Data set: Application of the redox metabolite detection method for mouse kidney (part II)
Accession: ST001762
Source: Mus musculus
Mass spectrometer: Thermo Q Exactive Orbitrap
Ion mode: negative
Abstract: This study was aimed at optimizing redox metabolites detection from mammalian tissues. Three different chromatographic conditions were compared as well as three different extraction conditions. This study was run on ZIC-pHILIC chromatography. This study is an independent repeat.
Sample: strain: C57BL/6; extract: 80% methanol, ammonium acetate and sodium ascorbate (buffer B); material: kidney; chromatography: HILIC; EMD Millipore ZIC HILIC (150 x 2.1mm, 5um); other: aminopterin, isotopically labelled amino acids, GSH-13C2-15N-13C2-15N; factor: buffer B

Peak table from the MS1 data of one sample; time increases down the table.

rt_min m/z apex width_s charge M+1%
11.93 135.945 1.2e5 187 - -
11.93 265.148 1.1e5 120 - -
11.93 189.041 1.0e5 20 - -
11.93 224.906 8.7e4 17 - -
11.93 294.994 8.4e4 14 - -
11.93 137.024 4.8e4 63 - -
11.93 127.004 4.8e4 37 - -
11.93 336.899 4.7e4 132 1 33
11.93 372.971 4.7e4 11 - -
11.96 442.018 3.2e5 15 1 12
11.96 111.009 1.4e5 28 - -
11.96 554.125 1.1e5 16 1 26
11.98 302.065 5.5e4 9 - -
12.00 96.977 1.7e5 20 - -
12.07 122.968 3.3e5 52 - -
12.07 311.169 9.7e4 111 - -
12.07 360.971 6.8e4 5 - -
12.11 153.997 5.2e4 35 - -
12.14 338.989 2.9e5 18 1 7
12.14 135.971 2.4e5 136 - -
12.14 140.978 2.0e5 44 - -
12.14 78.959 1.1e5 15 - -
12.18 89.024 3.2e5 39 - -
12.18 158.944 1.4e5 139 - -
12.18 604.071 9.8e4 11 1 21
12.18 145.014 6.9e4 109 - -
12.18 462.067 6.2e4 14 - -
12.22 96.977 1.8e5 15 - -
12.22 230.530 1.1e5 11 2 19
12.22 478.088 1.0e5 13 - -
12.22 192.920 9.4e4 120 - -
12.22 264.908 6.4e4 103 - -
12.25 226.036 5.3e4 12 - -
12.25 174.962 4.9e4 124 - -
12.29 174.955 1.8e5 130 - -
12.33 640.143 1.4e5 14 1 19
12.36 111.009 6.5e4 152 - -
12.40 90.971 4.3e5 9 - -
12.40 154.947 3.9e5 83 - -
12.40 78.959 9.6e4 28 - -
12.40 740.190 9.4e4 15 - -
12.40 310.902 6.9e4 65 - -
12.40 313.931 6.7e4 113 - -
12.40 369.591 6.7e4 13 2 44
12.40 404.132 4.9e4 12 - -
12.43 258.891 5.8e4 40 - -
12.43 264.952 5.6e4 31 - -
12.47 122.968 3.9e5 15 - -
12.47 625.189 1.1e5 13 1 25
12.51 155.947 5.4e4 39 - -
12.51 117.056 4.7e4 111 - -
12.54 173.958 2.8e5 130 - -
12.54 258.921 1.6e5 140 - -
12.54 224.916 1.4e5 111 - -
12.54 208.935 8.3e4 59 - -
12.56 325.185 8.2e4 147 - -
12.65 89.024 3.5e5 35 - -
12.69 116.929 4.0e5 50 - -
12.69 173.009 2.9e5 15 - -
12.73 261.007 6.8e4 20 - -
12.75 622.994 1.5e5 14 1 18
12.75 289.010 1.4e5 14 - -
12.76 601.010 2.8e5 15 1 21
12.76 402.995 1.4e5 11 1 11
12.76 239.871 6.9e4 14 - -
12.76 236.870 6.4e4 17 - -
12.76 321.983 6.0e4 15 - -
12.76 644.975 5.3e4 15 1 30
12.80 240.871 1.9e5 17 - -
12.80 234.872 1.2e5 16 - -
12.80 235.954 1.1e5 35 - -
12.80 323.029 6.8e4 13 - -
12.80 155.071 4.7e4 111 - -
12.83 238.870 1.3e5 18 - -
12.83 237.871 1.3e5 19 - -
12.83 242.873 7.1e4 14 - -
12.83 111.020 6.0e4 31 - -
12.83 332.974 5.3e4 12 - -
12.87 169.992 5.9e4 57 - -
12.91 122.968 3.9e5 22 - -
12.91 76.970 3.6e5 9 - -
12.91 131.083 9.1e4 22 - -
13.05 74.994 1.3e5 401 - -
13.05 235.121 5.8e4 87 - -
13.05 292.891 5.7e4 27 - -
13.09 237.124 1.6e5 189 - -
13.13 94.993 1.6e5 79 - -
13.13 134.973 7.5e4 110 - -
13.13 294.135 4.7e4 129 - -
13.16 197.958 5.0e4 11 - -
13.20 232.925 2.8e5 127 - -
13.20 339.200 4.6e4 25 - -
13.23 140.966 1.4e5 138 - -
13.23 155.947 6.3e4 68 - -
13.23 122.033 5.0e4 92 - -
13.31 96.977 1.6e5 26 - -
13.31 124.007 8.8e4 9 - -
13.42 156.943 4.3e5 152 - -
13.49 169.087 7.0e4 39 - -
13.56 233.924 5.1e4 52 - -
13.60 156.955 5.1e4 92 - -
13.60 260.929 5.0e4 8 - -
13.60 194.082 4.6e4 143 - -
13.67 345.128 4.6e4 15 - -
13.71 323.146 1.8e5 21 1 15
13.71 184.961 5.0e4 191 - -
13.74 124.007 2.0e5 15 - -
13.74 132.030 5.5e4 20 - -
13.85 194.940 6.6e4 83 - -
13.89 376.861 6.7e4 6 - -
13.89 150.938 4.6e4 85 - -
13.92 146.025 5.6e4 176 - -
13.92 238.889 5.2e4 80 - -
13.96 279.233 7.5e4 4 - -
14.00 312.914 5.3e4 7 - -
14.00 227.020 5.0e4 8 - -
14.02 154.947 3.5e5 51 - -
14.02 185.091 6.6e4 21 - -
14.02 187.061 5.0e4 89 - -
14.05 96.977 1.7e5 39 - -
14.07 172.917 4.7e4 31 - -
14.07 313.186 4.7e4 9 - -
14.12 75.009 1.3e5 109 - -
14.15 153.112 7.7e4 22 - -
14.15 400.868 4.7e4 10 - -
14.17 256.890 7.1e4 6 - -
14.17 169.087 5.8e4 16 - -
14.17 268.924 5.7e4 3 - -
14.17 112.999 4.9e4 16 - -
14.20 124.007 1.3e5 7 - -
14.20 122.025 5.9e4 76 - -
14.22 157.051 5.3e4 13 - -
14.22 187.098 4.7e4 22 - -
14.25 107.050 4.8e4 83 - -
14.27 320.896 9.0e4 4 - -
14.27 156.921 7.6e4 16 - -
14.27 223.134 4.7e4 4 - -
14.32 117.056 5.6e4 15 - -
14.32 184.961 4.8e4 7 - -
14.32 183.103 4.6e4 12 - -
14.35 140.966 1.1e5 9 - -
14.35 116.933 6.3e4 18 - -
14.35 148.962 5.4e4 12 - -
14.37 116.080 5.0e4 13 - -
14.40 116.924 6.7e4 16 - -
14.40 169.087 6.6e4 7 - -
14.40 188.955 5.2e4 18 - -
14.42 96.977 1.6e5 12 - -
14.45 273.883 2.4e5 120 - -
14.45 350.861 1.6e5 73 - -
14.47 99.926 9.3e4 31 - -
14.47 116.933 7.4e4 12 - -
14.50 118.927 3.2e5 34 - -
14.50 239.871 6.8e4 11 - -
14.50 122.025 5.4e4 10 - -
14.50 127.040 5.1e4 16 - -
14.52 93.035 2.0e5 341 - -
14.52 194.897 5.0e4 7 - -
14.55 89.024 3.9e5 138 - -
14.55 185.082 7.7e4 31 - -
14.55 141.092 5.2e4 22 - -
14.55 155.071 4.7e4 6 - -
14.55 92.022 4.6e4 15 - -
14.55 197.958 4.6e4 30 - -
14.57 156.921 1.3e5 100 - -
14.57 116.924 7.9e4 9 - -
14.57 149.097 7.0e4 13 - -
14.57 268.924 5.8e4 4 - -
14.59 280.905 5.8e4 6 - -
14.60 220.936 8.6e4 6 - -
14.60 145.123 5.4e4 7 - -
14.60 184.961 4.8e4 46 - -
14.60 162.894 4.6e4 52 - -
14.62 270.889 1.0e5 4 - -
14.62 138.942 1.0e5 202 - -
14.62 118.951 5.4e4 7 - -
14.62 192.920 4.8e4 10 - -
14.65 196.903 3.4e5 169 - -
14.65 154.947 1.3e5 60 - -
14.65 274.880 1.2e5 46 - -
14.65 320.896 9.7e4 26 1 18
14.65 294.179 6.4e4 4 - -
14.65 236.870 5.6e4 22 - -
14.65 122.033 5.0e4 27 - -
14.67 192.911 4.1e5 201 - -
14.67 316.890 2.3e5 57 1 28
14.67 135.971 2.1e5 61 - -
14.67 312.914 5.9e4 4 - -
14.67 394.851 5.5e4 7 - -
14.67 148.962 5.1e4 22 - -
14.70 196.910 1.1e5 75 - -
14.70 256.890 7.0e4 15 - -
14.72 234.872 1.0e5 15 - -
14.72 183.113 2.6e5 24 - -
14.72 195.086 2.3e5 22 - -
14.72 246.930 1.3e5 69 - -
14.72 298.914 1.0e5 141 1 30
14.72 205.095 6.9e4 16 - -
14.72 194.897 5.7e4 7 - -
14.72 279.069 5.4e4 4 - -
